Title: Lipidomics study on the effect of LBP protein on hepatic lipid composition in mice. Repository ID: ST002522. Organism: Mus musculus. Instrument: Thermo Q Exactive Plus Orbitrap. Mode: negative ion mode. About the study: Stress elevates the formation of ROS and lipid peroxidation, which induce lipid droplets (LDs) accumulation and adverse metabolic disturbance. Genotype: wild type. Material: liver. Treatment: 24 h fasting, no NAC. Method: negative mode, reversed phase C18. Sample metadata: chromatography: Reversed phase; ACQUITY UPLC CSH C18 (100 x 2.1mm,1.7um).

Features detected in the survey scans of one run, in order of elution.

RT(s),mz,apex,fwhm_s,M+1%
419,715.5146,2.2e5,7,49
419,860.5446,1.4e5,7,51
419,934.5032,1.1e5,8,51
419,631.4372,1.0e5,7,-
419,738.5075,9.0e4,13,45
420,794.5043,1.4e6,8,-
420,901.5458,3.5e5,8,50
420,920.5960,3.2e5,7,49
420,871.5489,3.1e5,8,-
420,767.4872,2.5e5,8,51
420,773.5177,2.3e5,8,-
420,846.5862,2.2e5,8,49
420,763.5008,1.8e5,12,-
420,852.4805,1.5e5,8,59
420,714.5081,1.3e5,8,-
422,446.3766,9.7e5,8,34
422,916.5333,3.8e5,8,62
422,869.5317,2.4e5,10,57
422,984.5212,1.5e5,8,50
422,813.5170,1.3e5,19,-
422,834.5299,9.3e4,8,48
422,212.1364,8.5e4,8,-
423,756.4618,1.7e5,7,43
423,355.3217,1.3e5,12,-
423,732.4629,1.2e5,8,53
423,381.3375,1.2e5,14,28
424,645.5108,3.7e5,7,43
424,754.5032,3.2e5,10,40
424,831.5029,2.9e5,8,46
424,691.5159,2.3e5,7,51
424,889.5215,1.7e5,7,-
424,758.5341,1.1e5,8,-
426,734.4772,4.8e5,7,44
426,863.5033,2.9e5,5,51
426,756.5171,1.0e5,12,-
426,931.4932,9.0e4,7,-
427,778.5040,6.5e5,14,48
427,890.5182,3.5e5,7,45
427,630.4779,2.9e5,8,38
427,884.5286,2.2e5,12,47
427,1151.7068,1.7e5,7,66
427,958.5063,1.2e5,7,-
428,745.5031,1.7e6,8,40
428,719.5352,1.2e6,7,45
428,776.4879,2.1e5,7,43
428,681.4232,1.5e5,5,-
428,591.4684,1.3e5,8,-
430,837.4890,7.9e5,7,47
430,905.4777,1.9e5,7,62
430,301.2184,1.3e5,16,-
430,747.5432,9.0e4,7,-
431,866.5559,3.5e5,8,43
431,764.5240,2.6e5,11,47
431,1549.0481,1.8e5,7,128
431,949.5068,1.4e5,8,53
431,1617.0351,8.8e4,7,-
433,892.5324,9.7e5,8,54
433,782.5346,6.2e5,7,49
433,206.1362,3.0e5,8,15
433,960.5210,2.4e5,8,44
433,814.5187,2.2e5,7,33
433,1605.0958,1.7e5,5,-
433,206.3871,1.5e5,7,-
433,206.1424,1.4e5,7,-
433,301.2235,1.2e5,18,-
434,780.5185,4.0e5,11,41
434,843.5594,2.2e5,8,-
435,655.4222,1.3e6,6,40
435,701.4271,4.1e5,4,46
435,966.5491,2.6e5,8,59
435,1254.7753,2.4e5,4,-
435,804.5189,2.0e5,15,62
435,807.5405,1.6e5,7,-
435,810.5296,1.5e5,5,70
435,902.4954,1.4e5,7,54
435,1243.7442,1.1e5,8,76
435,1628.0902,1.0e5,7,89
435,224.6403,9.8e4,7,-
437,632.4937,1.6e6,8,38
437,916.5326,6.5e5,11,56
437,789.5165,4.3e5,12,36
437,710.4775,3.1e5,10,46
437,212.1363,2.1e5,10,-
437,904.6012,2.1e5,7,58
437,619.3863,1.7e5,7,-
437,984.5190,1.7e5,11,49
437,1575.0626,1.7e5,7,70
437,818.5990,1.5e5,8,-
437,792.5403,1.1e5,7,-
437,212.3871,1.0e5,8,-
437,758.5342,9.0e4,10,-
437,757.4815,8.9e4,11,-
437,212.1426,8.7e4,7,-
438,839.5040,6.2e5,7,47
438,907.5372,2.9e5,10,58
438,907.4928,1.2e5,12,61
438,870.5871,1.2e5,13,-
439,792.5819,1.3e6,6,50
439,816.5168,5.9e5,7,41
439,1135.7097,5.4e5,6,80
439,894.5856,1.2e5,8,61
439,456.2186,9.6e4,7,-
441,743.4868,5.8e5,8,45
441,411.2208,3.3e5,7,30
441,924.5769,2.9e5,7,68
441,728.4876,2.0e5,6,48
442,778.5033,9.0e5,10,50
442,871.5497,5.3e5,7,75
442,847.5501,4.1e5,7,-
442,731.4885,3.3e5,7,29
442,437.2363,3.3e5,6,23
442,526.4478,2.8e5,7,42
444,839.5343,1.1e6,7,57
444,748.5134,3.3e5,8,29
444,749.5488,2.6e5,7,59
444,833.5341,1.1e5,8,-
444,717.4943,9.8e4,8,45
445,1133.6936,1.2e5,6,-
446,861.4898,2.6e5,6,38
446,866.5150,2.6e5,7,51
446,786.5312,9.7e4,6,-
446,682.4463,9.6e4,6,-
448,1119.7152,5.6e5,7,80
448,362.8754,2.7e5,22,34
448,923.5950,2.3e5,6,-
448,993.4926,1.7e5,8,67
448,836.5474,1.4e5,18,-
448,959.6421,1.1e5,6,-
449,790.5034,1.4e6,8,50
449,925.5072,1.1e6,8,54
449,214.3797,7.9e5,7,14
449,812.5479,5.8e5,7,59
449,933.6251,5.4e5,7,85
449,214.6306,3.9e5,7,-
449,1716.0417,3.8e5,6,69
449,893.4300,3.3e5,6,-
449,214.3864,3.3e5,7,-
449,390.8702,2.4e5,19,30
449,957.4473,2.1e5,6,-
449,229.9370,1.8e5,7,-
449,214.6371,1.7e5,8,-
449,817.5031,8.8e4,7,-
450,942.5492,9.4e5,8,53
450,1687.0809,5.1e5,6,81
450,1705.1272,3.3e5,4,-
450,232.9312,2.8e5,8,-
450,757.5046,2.2e5,7,27
450,218.6470,2.1e5,7,-
450,1010.5372,1.4e5,8,60
452,804.5193,7.6e5,8,36
452,218.6402,4.7e5,8,16
452,218.8910,2.5e5,7,-
452,552.4633,2.4e5,7,-
452,218.8975,9.7e4,10,-
453,602.4829,5.9e5,7,-
453,669.4948,2.1e5,14,43
453,878.4949,1.2e5,8,-
453,1637.0637,1.0e5,14,-
453,261.1342,8.4e4,26,-
455,828.4803,6.0e5,8,50
455,1540.0389,2.6e5,4,-
455,206.1363,2.4e5,8,-
455,1590.0548,2.0e5,5,114
455,206.3873,1.2e5,9,-
455,896.4680,1.0e5,11,-
455,1654.1058,9.7e4,5,-
456,918.5500,7.6e5,8,59
456,786.5320,4.3e5,7,54
456,816.5186,3.4e5,7,-
456,792.5135,2.4e5,14,-
456,220.8837,1.9e5,9,-
456,423.3483,1.5e5,5,-
456,221.1349,1.1e5,7,-
456,206.1423,1.1e5,5,-
456,220.8901,8.8e4,12,-
457,951.5240,2.1e5,7,64
457,212.1364,1.9e5,7,-
457,397.3323,1.9e5,8,-
457,870.5866,1.9e5,12,47
457,1564.0436,1.4e5,5,93
457,733.4823,1.2e5,11,-
457,1604.0889,9.9e4,7,129
457,212.3874,9.4e4,5,-
457,1628.0898,8.7e4,8,-
459,842.5171,4.1e5,7,40
459,916.5328,4.0e5,8,41
459,695.5110,3.5e5,11,47
459,832.5133,3.4e5,10,-
459,935.6409,2.9e5,5,43
459,842.5567,1.8e5,5,49
459,683.4663,1.7e5,12,44
459,714.5089,1.4e5,7,-
459,638.4777,9.5e4,7,-
459,1663.0801,9.5e4,7,-
460,248.9730,1.6e6,217,-
460,900.5762,5.6e5,7,45
460,901.5062,5.2e5,7,53
460,208.3798,3.7e5,8,-
460,646.5091,2.2e5,7,40
460,909.5507,2.0e5,11,-
460,208.6306,1.9e5,7,-
460,803.5233,1.6e5,5,-
460,208.3860,1.6e5,8,-
460,1613.0646,1.1e5,7,81
460,739.5035,1.1e5,14,-
460,1638.0657,9.5e4,17,-
461,892.5334,6.5e5,13,57
461,815.5319,5.0e5,9,-
461,813.5490,1.1e5,8,-
463,719.4871,8.3e5,8,41
463,873.5661,6.0e5,7,-
463,602.4833,5.8e5,8,-
463,904.5327,3.5e5,7,-
463,844.5711,2.5e5,7,57
463,759.5182,1.1e5,15,-
464,1189.7562,2.5e5,7,76
464,814.5400,1.9e5,5,-
464,878.5941,1.6e5,5,-
464,927.5235,1.2e5,7,-
465,710.4783,5.6e5,8,34
465,1616.0825,1.0e5,8,-
467,868.5323,1.1e6,7,43
467,200.1362,7.1e5,11,13
467,1556.0912,5.1e5,7,90
467,740.5242,4.6e5,11,52
467,766.5018,4.6e5,7,53
467,806.5352,3.6e5,18,55
467,200.3870,3.5e5,11,-
467,200.1421,2.9e5,11,-
467,200.3928,1.5e5,11,-
467,910.5536,1.4e5,12,-
467,817.5378,1.3e5,7,-
467,1640.0830,1.0e5,4,-
467,214.8839,9.1e4,5,-
468,782.4982,1.3e6,33,49
468,1606.1058,6.2e5,8,89
468,765.5778,3.0e5,7,61
468,880.5346,1.5e5,7,-
468,895.5371,1.2e5,8,-
470,918.5486,9.2e5,8,47
470,212.6401,8.3e5,7,14
470,1592.0708,6.9e5,6,82
470,1656.1216,6.3e5,6,98
470,790.5405,4.8e5,6,-
470,212.8910,4.1e5,7,-
470,709.4816,4.1e5,10,-
470,854.4964,4.1e5,10,72
470,764.5228,3.8e5,8,-
470,212.6467,3.5e5,7,29
470,785.5359,2.3e5,8,-
470,730.5035,2.2e5,8,-
470,780.5194,2.0e5,12,56
470,212.8975,2.0e5,7,-
470,1192.7746,1.8e5,14,-
470,840.5321,1.5e5,8,51
471,862.5606,1.5e6,8,58
471,1542.0526,4.5e5,10,87
471,1630.1065,4.2e5,6,76
471,206.1363,2.7e5,7,-
471,1566.0535,2.1e5,11,101
471,201.1127,1.4e5,106,-
471,206.1422,1.2e5,14,-
471,716.5242,1.1e5,7,-
471,257.9389,1.0e5,46,-
472,847.5500,3.5e5,7,-
472,1580.0889,2.8e5,7,93
472,844.5362,1.6e5,8,-
472,206.3874,1.3e5,11,-
474,782.5353,7.6e5,10,50
474,1516.0398,2.0e5,7,86
475,804.4803,3.0e5,5,-
475,225.1128,1.0e5,139,-
476,231.9313,1.5e6,5,-
476,813.4900,5.3e5,7,-
476,828.4812,4.5e5,5,49
476,1501.0507,2.5e5,5,-
476,232.9315,1.3e5,5,-
476,550.4249,1.2e5,7,-
478,686.4773,8.0e5,7,44
478,809.5163,1.9e5,30,-
479,791.5326,9.6e5,11,48
479,1527.0651,4.9e5,5,104
479,742.5036,3.2e5,8,-
479,718.4827,3.1e5,6,-
479,1632.1214,1.9e5,10,-
481,206.8909,9.2e5,7,-
481,206.6464,8.1e5,7,-
481,604.4956,5.6e5,5,-
481,206.8972,4.2e5,7,-
481,1582.1054,4.2e5,8,90
481,756.5195,1.9e5,7,-
481,870.5866,1.1e5,15,-
481,282.2518,8.6e4,20,-
482,894.5481,1.7e6,11,52
482,766.5400,1.1e6,8,48
482,763.5606,7.5e5,7,58
482,1594.1011,2.8e5,8,112
482,840.5174,2.0e5,8,49
482,900.5709,1.7e5,8,-
482,1676.1080,1.5e5,7,110
483,778.5689,3.5e5,8,-
483,1530.0575,2.8e5,7,83
483,1009.6249,1.5e5,5,-
483,1553.0779,1.3e5,12,140
483,956.5184,9.6e4,10,-
485,1191.7719,1.5e6,5,80
485,915.6001,1.3e6,5,64
485,969.6112,8.0e5,5,53
485,961.6066,6.2e5,5,-
485,1237.7769,4.1e5,5,101
485,1227.7472,1.8e5,5,-
485,843.5486,1.4e5,15,-
485,816.4819,1.1e5,8,-
486,870.5494,9.1e5,8,-
486,1494.0536,2.2e5,5,-
486,854.4950,1.1e5,7,-
486,744.4969,1.1e5,9,-
486,962.5397,1.0e5,7,-
487,876.5763,1.7e6,7,52
487,231.9313,7.5e5,9,-
487,780.4805,2.9e5,7,-
487,926.5926,2.4e5,7,66
487,844.5390,1.3e5,7,-
487,723.4971,1.2e5,15,-
487,724.4987,9.3e4,7,-
487,500.2783,8.7e4,11,-
489,830.4958,5.9e5,5,44
489,860.5819,2.3e5,5,-
489,755.5226,1.9e5,9,-
489,784.5050,1.8e5,30,-
489,216.9967,1.6e5,232,-
489,784.5500,1.2e5,9,-
489,390.8700,9.7e4,8,-
490,491.3412,6.2e5,5,-
490,759.4987,4.6e5,11,-
490,804.4798,2.8e5,7,-
490,758.4979,2.3e5,23,-
491,740.5221,6.1e5,5,-
491,1518.0540,4.2e5,7,91
491,1582.1047,3.4e5,5,80
491,897.5502,3.2e5,9,46
491,742.5376,2.7e5,5,-
491,902.5916,1.6e5,7,-
493,797.5348,1.5e6,7,58
493,868.5325,1.2e6,5,43
493,1556.0907,9.5e5,4,-
493,200.1362,9.4e5,7,-
493,1558.0969,4.8e5,4,-
493,200.3870,4.3e5,7,-
493,200.1421,4.2e5,7,-
493,822.5311,2.7e5,8,-
493,200.3929,2.0e5,7,-
493,810.5257,1.0e5,15,-
494,754.5025,1.6e5,5,-
494,810.5654,1.5e5,5,-
495,815.5311,1.1e6,7,48
495,1606.1055,9.8e5,5,98
495,1594.1022,6.2e5,7,109
495,783.5389,2.3e5,7,-
495,1569.0745,2.3e5,7,-
497,1633.1208,2.3e5,8,-
498,212.8975,1.5e6,8,-
498,851.0103,8.8e5,8,-
498,840.5325,6.0e5,9,-
498,414.2814,3.7e5,5,-
498,893.5693,3.5e5,5,-
498,213.3929,2.4e5,7,-
500,1433.0582,5.2e5,5,-
500,414.0307,3.4e5,7,-
501,850.0853,4.3e5,8,-
501,850.1353,4.0e5,8,-
502,1544.0684,1.2e6,6,114
503,687.5444,1.1e6,5,-
505,841.5493,1.2e6,8,-
505,219.1441,9.7e5,6,-
505,1709.1578,9.1e5,5,-
505,1579.1423,8.3e5,5,81
505,806.4976,6.9e5,13,58
505,219.3950,5.6e5,6,-
505,674.5136,5.2e5,6,-
505,219.1507,4.7e5,9,-
506,223.8885,1.7e6,6,-
506,869.5837,1.5e6,4,-
506,782.5345,1.5e6,5,-
506,223.6447,1.4e6,6,-
506,249.9777,1.4e6,8,-
506,797.5348,1.4e6,6,57
506,774.5068,1.3e6,6,41
506,485.2727,1.3e6,5,-
506,530.2704,1.2e6,8,39
506,733.4786,1.2e6,6,55
506,795.5170,1.0e6,4,60
506,819.5207,9.9e5,5,25
506,563.2287,9.6e5,5,-
506,892.5352,8.9e5,6,-
506,859.5340,8.5e5,5,50
506,823.5489,8.1e5,8,-
506,821.5322,8.1e5,6,-
506,223.8954,7.8e5,6,-
506,766.5387,7.8e5,5,-
